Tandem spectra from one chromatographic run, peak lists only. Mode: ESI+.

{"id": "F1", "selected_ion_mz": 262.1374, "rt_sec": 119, "peaks": [[118.0753, 0.68], [121.9388, 0.47], [181.0844, 0.75], [196.0117, 0.86], [211.1338, 1.00], [218.1082, 0.61], [233.0194, 0.85], [243.2993, 0.58], [245.0565, 0.66], [256.9084, 0.90]]}

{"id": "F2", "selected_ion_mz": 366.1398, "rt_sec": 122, "peaks": [[187.0273, 0.52], [195.0654, 0.72], [238.0133, 1.00], [244.0573, 0.52], [261.1077, 0.65], [325.1682, 0.70], [331.7766, 0.27], [349.1422, 0.55], [353.3948, 0.55], [364.2868, 0.57]]}

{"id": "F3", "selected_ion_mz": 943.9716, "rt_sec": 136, "peaks": [[335.2553, 0.61], [337.1019, 0.77], [522.9648, 1.00], [548.8481, 0.53], [552.0983, 0.68], [667.3087, 0.72], [695.8024, 0.77], [727.9548, 0.84], [797.4760, 0.74], [940.9665, 0.74]]}

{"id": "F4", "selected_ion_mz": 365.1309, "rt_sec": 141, "peaks": [[82.9881, 0.87], [236.9246, 0.63], [243.0962, 0.58], [250.9869, 0.66], [257.1414, 0.70], [272.9589, 0.67], [273.0904, 0.78], [317.0226, 0.72], [359.1879, 1.00], [363.1899, 0.72]]}

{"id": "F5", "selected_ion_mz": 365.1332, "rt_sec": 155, "peaks": [[139.0735, 0.11], [153.0646, 0.10], [156.0065, 0.09], [229.0773, 0.10], [251.0909, 0.17], [280.1977, 0.09], [322.1426, 0.10], [331.2258, 0.09], [354.8480, 0.09], [365.1335, 1.00]]}

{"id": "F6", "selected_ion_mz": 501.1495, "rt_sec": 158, "peaks": [[158.9738, 0.34], [179.1185, 0.34], [225.0974, 0.39], [241.1465, 0.33], [428.6944, 0.51], [432.6597, 0.40], [474.0872, 0.44], [480.6623, 0.34], [495.5022, 0.45], [501.1518, 1.00]]}

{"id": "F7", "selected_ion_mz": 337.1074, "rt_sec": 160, "peaks": [[120.0821, 0.14], [124.9550, 0.17], [130.9364, 0.18], [145.1064, 0.17], [195.0903, 0.13], [223.0879, 0.18], [275.0475, 0.19], [313.0165, 0.14], [335.1711, 0.16], [337.1068, 1.00]]}

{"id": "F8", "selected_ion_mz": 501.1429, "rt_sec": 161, "peaks": [[235.0930, 0.81], [269.1317, 0.68], [283.0201, 0.97], [317.0864, 0.73], [387.0407, 0.74], [399.2505, 1.00], [470.0740, 0.90], [482.2257, 0.76], [497.5467, 0.94], [499.2352, 0.89]]}

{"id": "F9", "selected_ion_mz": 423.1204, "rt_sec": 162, "peaks": [[111.0483, 0.23], [123.0442, 0.52], [124.0513, 0.23], [139.0383, 0.42], [147.0430, 0.22], [223.0907, 0.22], [225.1124, 0.56], [291.0873, 1.00], [292.0927, 0.34], [421.2109, 0.24]]}

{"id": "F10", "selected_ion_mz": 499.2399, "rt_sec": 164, "peaks": [[135.9114, 0.84], [141.0924, 0.81], [240.1274, 0.77], [284.1900, 0.84], [384.1019, 0.88], [386.1447, 0.88], [462.2191, 0.79], [482.5494, 1.00], [495.9855, 0.86], [496.2249, 0.82]]}

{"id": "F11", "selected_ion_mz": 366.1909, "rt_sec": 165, "peaks": [[144.8932, 0.87], [183.0827, 0.65], [183.1123, 0.89], [185.0810, 0.69], [255.9047, 1.00], [281.0615, 0.96], [331.0775, 0.64], [342.1858, 0.89], [347.0890, 0.64], [347.1335, 0.98]]}

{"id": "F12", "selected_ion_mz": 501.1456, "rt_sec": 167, "peaks": [[200.0731, 0.93], [265.1532, 0.92], [278.1328, 0.85], [299.1071, 0.95], [388.1223, 0.92], [389.0521, 0.80], [417.9737, 0.93], [447.7425, 1.00], [475.2017, 0.84], [484.1596, 0.80]]}

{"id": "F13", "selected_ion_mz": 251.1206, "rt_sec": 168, "peaks": [[82.0264, 0.79], [175.1452, 1.00], [192.9807, 0.70], [194.9405, 0.70], [195.9728, 0.79], [208.1053, 0.81], [225.1273, 0.74], [232.0665, 0.79], [235.0962, 0.63], [249.2464, 0.70]]}

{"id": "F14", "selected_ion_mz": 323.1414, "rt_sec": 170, "peaks": [[169.0511, 0.40], [195.0681, 0.30], [243.2029, 0.29], [249.1801, 0.26], [257.2466, 0.29], [261.0144, 0.24], [265.1044, 0.45], [285.2745, 0.46], [297.9479, 0.28], [323.1414, 1.00]]}

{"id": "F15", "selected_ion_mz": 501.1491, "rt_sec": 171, "peaks": [[75.9772, 0.52], [206.0629, 0.47], [215.0121, 0.58], [283.0500, 0.50], [297.1239, 1.00], [331.2003, 0.57], [416.1117, 0.50], [462.2484, 0.45], [495.7943, 0.56], [497.5153, 0.53]]}

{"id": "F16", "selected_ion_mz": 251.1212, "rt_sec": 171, "peaks": [[76.9099, 0.71], [123.0489, 0.73], [161.8778, 0.78], [184.0532, 0.71], [191.1049, 0.80], [197.0691, 0.73], [206.1057, 0.89], [226.9974, 0.78], [234.9433, 1.00], [249.1090, 0.73]]}

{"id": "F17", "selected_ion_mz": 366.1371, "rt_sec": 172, "peaks": [[79.9966, 0.28], [185.0780, 0.27], [246.9700, 0.28], [280.1110, 0.30], [309.1234, 0.31], [311.1740, 0.28], [314.3489, 0.31], [343.8995, 0.31], [351.9108, 0.35], [366.1385, 1.00]]}

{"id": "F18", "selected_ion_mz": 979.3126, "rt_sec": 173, "peaks": [[175.0660, 0.23], [185.0753, 0.19], [194.0880, 0.19], [298.8487, 0.18], [374.9856, 0.20], [471.1186, 0.24], [501.1603, 1.00], [502.1470, 0.19], [601.3077, 0.20], [914.6849, 0.19]]}

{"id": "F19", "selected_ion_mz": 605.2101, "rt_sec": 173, "peaks": [[169.0485, 0.52], [283.1371, 0.45], [303.0645, 0.54], [346.2066, 0.55], [500.1291, 0.45], [540.1812, 0.56], [603.2032, 0.50], [603.3007, 0.47], [603.4766, 1.00], [605.2079, 0.90]]}

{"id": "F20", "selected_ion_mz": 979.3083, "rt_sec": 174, "peaks": [[173.1200, 0.34], [501.1552, 1.00], [502.1511, 0.70], [502.2766, 0.27], [509.1470, 0.30], [634.0660, 0.36], [704.6019, 0.29], [719.0400, 0.31], [793.3265, 0.26], [970.2075, 0.30]]}

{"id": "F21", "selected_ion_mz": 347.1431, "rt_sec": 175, "peaks": [[157.0447, 0.58], [168.0588, 0.64], [185.0815, 0.97], [187.1024, 0.52], [193.0744, 0.63], [211.0759, 1.00], [214.1239, 0.57], [218.0756, 0.54], [254.3020, 0.66], [303.0887, 0.56]]}

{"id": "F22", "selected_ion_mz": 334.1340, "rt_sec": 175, "peaks": [[111.0796, 0.54], [118.0622, 0.67], [137.0642, 0.53], [146.0621, 0.63], [188.0723, 1.00], [196.1536, 0.53], [199.1252, 0.62], [205.0961, 0.63], [259.0596, 0.59], [288.9943, 0.63]]}

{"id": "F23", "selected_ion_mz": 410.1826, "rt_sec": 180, "peaks": [[134.0844, 0.44], [145.0489, 0.53], [251.1256, 1.00], [275.0112, 0.43], [278.1160, 0.48], [305.1680, 0.44], [321.8568, 0.53], [325.2184, 0.52], [339.1658, 0.44], [398.6778, 0.52]]}

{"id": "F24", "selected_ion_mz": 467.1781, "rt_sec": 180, "peaks": [[132.1005, 0.98], [182.0820, 0.81], [209.0796, 0.81], [287.1973, 0.75], [331.1642, 0.76], [354.6568, 0.93], [356.1389, 0.88], [365.6747, 0.86], [433.2227, 0.97], [464.9312, 1.00]]}

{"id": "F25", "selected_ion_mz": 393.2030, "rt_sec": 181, "peaks": [[120.0816, 0.94], [149.0213, 0.92], [161.0610, 0.98], [195.1266, 0.92], [212.9800, 0.82], [219.1382, 0.84], [233.0710, 1.00], [250.1300, 0.84], [269.2198, 0.82], [378.0290, 0.84]]}

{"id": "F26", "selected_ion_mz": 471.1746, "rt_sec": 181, "peaks": [[94.0478, 0.57], [151.0326, 0.57], [206.0430, 0.65], [269.1382, 0.68], [284.1664, 0.68], [308.0922, 0.61], [370.1567, 0.85], [394.6545, 0.64], [452.9290, 0.61], [469.1510, 1.00]]}

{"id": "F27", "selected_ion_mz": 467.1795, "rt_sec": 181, "peaks": [[132.1097, 0.86], [216.1578, 0.86], [248.0693, 0.86], [251.1225, 0.96], [283.1498, 1.00], [284.1563, 0.90], [323.1436, 0.96], [386.1523, 0.94], [430.2080, 0.88], [440.8663, 0.86]]}

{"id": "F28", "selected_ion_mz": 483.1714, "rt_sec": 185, "peaks": [[123.0711, 0.53], [137.0600, 1.00], [193.0747, 0.52], [201.0991, 0.64], [206.0659, 0.51], [267.1501, 0.51], [325.1074, 0.63], [369.1810, 0.50], [432.7052, 0.65], [481.2554, 0.51]]}

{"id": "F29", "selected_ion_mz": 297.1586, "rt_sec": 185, "peaks": [[92.8741, 0.98], [96.9223, 0.85], [133.0998, 0.87], [135.0565, 0.85], [146.0695, 0.81], [235.1358, 0.81], [237.0939, 0.87], [257.2372, 0.90], [279.1382, 0.85], [295.1500, 1.00]]}

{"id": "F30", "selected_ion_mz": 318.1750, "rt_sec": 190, "peaks": [[135.0702, 0.45], [144.9554, 0.39], [185.1241, 0.42], [193.1077, 0.37], [195.0820, 0.37], [271.0745, 0.36], [273.1133, 0.96], [291.1165, 0.40], [298.1197, 0.41], [318.1774, 1.00]]}

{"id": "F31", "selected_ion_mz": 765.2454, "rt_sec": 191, "peaks": [[110.0751, 1.00], [205.0443, 0.79], [205.0899, 0.89], [427.0270, 0.73], [438.1333, 0.73], [574.2969, 0.90], [587.7491, 0.94], [603.1979, 0.90], [694.0392, 0.92], [761.9425, 0.94]]}

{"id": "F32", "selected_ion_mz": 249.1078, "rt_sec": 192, "peaks": [[117.0546, 0.43], [158.0717, 0.44], [160.0911, 0.51], [170.0854, 0.50], [173.0495, 0.49], [191.1078, 0.77], [204.0771, 1.00], [221.1158, 0.46], [231.1005, 0.49], [247.1110, 0.48]]}

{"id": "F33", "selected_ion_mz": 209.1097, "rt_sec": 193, "peaks": [[91.0532, 0.80], [111.0105, 0.61], [123.0822, 0.57], [125.0597, 0.64], [135.0726, 0.77], [151.0766, 0.64], [153.0918, 1.00], [191.1078, 0.73], [191.1436, 0.64], [207.1057, 0.75]]}

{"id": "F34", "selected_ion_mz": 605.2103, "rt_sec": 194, "peaks": [[173.0651, 0.12], [267.1637, 0.13], [289.1467, 0.13], [321.1358, 0.13], [331.1858, 0.13], [354.1658, 0.13], [365.1320, 0.25], [370.1948, 0.13], [603.2012, 0.32], [605.2178, 1.00]]}

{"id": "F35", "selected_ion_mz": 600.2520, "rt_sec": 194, "peaks": [[124.9928, 0.68], [249.1053, 0.73], [250.1172, 1.00], [251.1223, 0.98], [265.1011, 0.63], [267.1261, 0.56], [357.1950, 0.56], [417.0948, 0.57], [586.6538, 0.59], [597.5263, 0.65]]}

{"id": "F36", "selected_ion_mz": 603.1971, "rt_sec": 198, "peaks": [[158.8810, 0.75], [197.0524, 0.79], [209.0796, 0.75], [261.0788, 0.81], [265.1499, 0.78], [295.1752, 0.81], [325.1683, 0.81], [472.9047, 1.00], [509.9787, 0.79], [587.3306, 0.75]]}

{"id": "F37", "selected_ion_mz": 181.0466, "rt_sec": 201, "peaks": [[95.0153, 0.14], [95.0464, 0.16], [105.0307, 0.13], [109.0958, 0.14], [123.0115, 0.12], [134.0590, 0.12], [141.9526, 0.17], [147.0356, 0.13], [162.0678, 0.18], [181.0495, 1.00]]}

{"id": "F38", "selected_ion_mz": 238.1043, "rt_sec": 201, "peaks": [[103.0528, 0.31], [104.0579, 0.30], [120.0796, 1.00], [139.1087, 0.25], [167.0901, 0.29], [192.1031, 0.99], [203.0484, 0.26], [218.1051, 0.30], [219.1027, 0.45], [236.1286, 0.29]]}

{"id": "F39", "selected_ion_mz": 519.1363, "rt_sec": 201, "peaks": [[171.9071, 0.68], [247.0921, 0.71], [275.9329, 0.65], [279.1257, 0.75], [281.0512, 0.66], [282.1400, 0.68], [307.1600, 0.65], [370.1183, 0.69], [517.1988, 0.69], [517.5757, 1.00]]}

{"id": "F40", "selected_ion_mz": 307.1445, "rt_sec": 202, "peaks": [[94.8777, 0.91], [166.0161, 0.62], [185.8642, 0.72], [201.1273, 0.83], [207.2389, 0.89], [209.1429, 0.77], [223.0832, 0.77], [270.2756, 0.85], [287.1063, 0.70], [289.1454, 1.00]]}

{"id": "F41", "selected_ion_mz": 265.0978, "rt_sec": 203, "peaks": [[117.0696, 0.43], [141.1278, 0.18], [146.9560, 0.22], [187.0753, 0.23], [204.2101, 0.19], [206.0830, 0.20], [221.1358, 0.21], [249.1119, 1.00], [262.7924, 0.21], [263.1292, 0.30]]}

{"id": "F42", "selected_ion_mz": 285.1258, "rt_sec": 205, "peaks": [[119.0831, 0.51], [137.0948, 0.49], [195.0625, 0.45], [199.1281, 0.48], [211.0758, 0.77], [213.0554, 0.44], [233.1803, 0.42], [283.1147, 0.41], [283.1562, 0.60], [285.1292, 1.00]]}

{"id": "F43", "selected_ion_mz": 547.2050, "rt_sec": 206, "peaks": [[202.0174, 0.32], [219.0969, 0.29], [267.1593, 1.00], [285.1312, 0.57], [306.2782, 0.34], [307.1578, 0.32], [350.1657, 0.31], [544.3295, 0.31], [545.1990, 0.52], [545.7049, 0.32]]}

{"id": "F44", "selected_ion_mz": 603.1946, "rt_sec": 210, "peaks": [[144.8546, 0.85], [272.0455, 0.75], [274.1440, 0.85], [327.1741, 0.77], [339.1119, 0.88], [406.4972, 1.00], [422.1508, 0.87], [425.1331, 0.80], [475.1842, 0.93], [598.6317, 0.82]]}

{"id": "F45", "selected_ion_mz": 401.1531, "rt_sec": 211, "peaks": [[129.0580, 0.53], [173.0601, 0.42], [219.1079, 0.44], [232.0904, 0.42], [272.1493, 0.68], [285.0761, 0.44], [315.0944, 0.66], [319.1237, 0.42], [383.1464, 1.00], [401.1537, 0.65]]}

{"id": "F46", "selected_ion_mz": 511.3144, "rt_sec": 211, "peaks": [[165.0484, 0.21], [267.1564, 1.00], [270.8484, 0.25], [323.1291, 0.21], [331.1894, 0.17], [355.1216, 0.20], [399.0990, 0.19], [410.6688, 0.17], [466.2108, 0.23], [509.6907, 0.21]]}

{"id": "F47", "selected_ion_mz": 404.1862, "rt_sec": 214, "peaks": [[173.0688, 0.31], [174.0751, 0.47], [235.8015, 0.27], [266.2853, 0.30], [272.1473, 1.00], [280.0977, 0.28], [310.1006, 0.32], [323.1256, 0.31], [393.2914, 0.26], [402.1973, 0.27]]}

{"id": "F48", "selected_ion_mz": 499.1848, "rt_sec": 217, "peaks": [[173.1411, 0.19], [213.0439, 0.19], [254.1215, 0.18], [309.1642, 0.26], [337.0433, 0.21], [355.1706, 0.22], [358.1363, 0.20], [497.1631, 0.59], [497.2671, 0.31], [499.1900, 1.00]]}

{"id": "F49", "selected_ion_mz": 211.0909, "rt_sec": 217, "peaks": [[84.9762, 0.08], [101.0227, 0.07], [154.1253, 0.08], [167.0747, 0.08], [177.0573, 0.08], [178.0518, 0.08], [193.1664, 0.08], [202.0994, 0.08], [209.0807, 0.08], [211.0936, 1.00]]}

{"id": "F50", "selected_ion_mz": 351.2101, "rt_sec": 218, "peaks": [[126.0655, 0.44], [127.0776, 0.48], [146.0069, 0.55], [162.0678, 0.55], [187.1089, 0.46], [285.0288, 0.50], [310.2478, 0.46], [333.2064, 0.50], [349.1645, 0.48], [351.2058, 1.00]]}

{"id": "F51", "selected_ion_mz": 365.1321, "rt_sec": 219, "peaks": [[119.0418, 0.11], [123.0799, 0.11], [137.0529, 0.18], [181.0789, 0.11], [279.1658, 0.12], [291.1708, 0.12], [293.8020, 0.11], [349.1868, 0.12], [363.1876, 0.13], [365.1360, 1.00]]}

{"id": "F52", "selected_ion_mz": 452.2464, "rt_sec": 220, "peaks": [[183.0959, 0.55], [206.1372, 0.62], [259.0309, 0.67], [267.1076, 0.71], [337.1746, 0.60], [429.1434, 0.68], [431.2157, 0.58], [435.2632, 0.60], [449.2216, 0.78], [450.2243, 1.00]]}

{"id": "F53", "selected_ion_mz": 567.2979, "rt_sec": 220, "peaks": [[181.0492, 0.57], [199.0523, 0.37], [265.1458, 0.46], [267.1673, 0.38], [305.1471, 0.49], [343.0933, 0.59], [564.8298, 0.38], [565.2651, 0.54], [565.2973, 0.53], [567.2986, 1.00]]}

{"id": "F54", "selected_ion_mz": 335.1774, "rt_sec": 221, "peaks": [[171.0158, 0.84], [198.8923, 0.94], [213.1456, 0.98], [215.1494, 0.86], [226.1167, 0.94], [239.7483, 0.86], [246.1544, 0.92], [251.1255, 0.78], [287.1029, 0.73], [317.0651, 1.00]]}

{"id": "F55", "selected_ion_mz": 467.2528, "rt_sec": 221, "peaks": [[151.0399, 0.48], [173.1254, 0.37], [194.0438, 0.42], [267.1576, 0.46], [283.0736, 0.37], [284.2032, 0.41], [313.1046, 0.48], [465.1674, 0.38], [465.2470, 1.00], [467.2560, 0.50]]}

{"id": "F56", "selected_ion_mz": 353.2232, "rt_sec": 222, "peaks": [[129.1298, 0.32], [151.1108, 0.32], [201.1187, 0.36], [254.0261, 0.34], [254.0832, 0.35], [293.1221, 0.36], [334.1954, 0.33], [341.0975, 0.33], [351.1787, 1.00], [351.2104, 0.73]]}

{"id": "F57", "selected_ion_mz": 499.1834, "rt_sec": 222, "peaks": [[153.0599, 0.80], [155.8971, 0.77], [199.0579, 0.87], [208.9875, 0.98], [250.1110, 0.80], [287.1365, 0.77], [315.1788, 0.85], [343.0992, 1.00], [356.2068, 0.90], [481.1334, 0.80]]}

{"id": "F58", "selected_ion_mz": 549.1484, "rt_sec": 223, "peaks": [[177.0175, 0.18], [181.0869, 0.21], [188.1667, 0.21], [267.1649, 0.32], [299.7921, 0.19], [307.0553, 0.22], [337.1021, 1.00], [337.1636, 0.25], [338.1060, 0.23], [416.8387, 0.18]]}

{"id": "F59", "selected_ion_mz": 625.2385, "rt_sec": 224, "peaks": [[95.0483, 0.20], [181.0495, 1.00], [182.0524, 0.24], [209.1543, 0.21], [225.1151, 0.20], [233.0716, 0.30], [236.9979, 0.19], [283.1527, 0.21], [451.1472, 0.20], [617.5363, 0.20]]}

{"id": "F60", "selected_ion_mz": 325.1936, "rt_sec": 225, "peaks": [[116.9942, 0.20], [149.1282, 0.19], [165.0894, 0.20], [183.0663, 0.22], [227.1504, 0.25], [264.1686, 0.21], [267.2670, 0.27], [283.2744, 0.22], [323.1815, 1.00], [325.1923, 0.83]]}

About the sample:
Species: Homo sapiens
Instrument: maXis
Preparation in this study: Moist swabs (50% ethanol), extracted in ethanol-water (1:1); reverse-phase C18 LC, ESI positive, Bruker maXis Impact MS/MS.
Sample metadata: material: skin swab; extract: ethanol-water (1:1); clinical group: healthy; method: electrospray ionization (positive), C18 reverse phase, maXis Impact
Dataset: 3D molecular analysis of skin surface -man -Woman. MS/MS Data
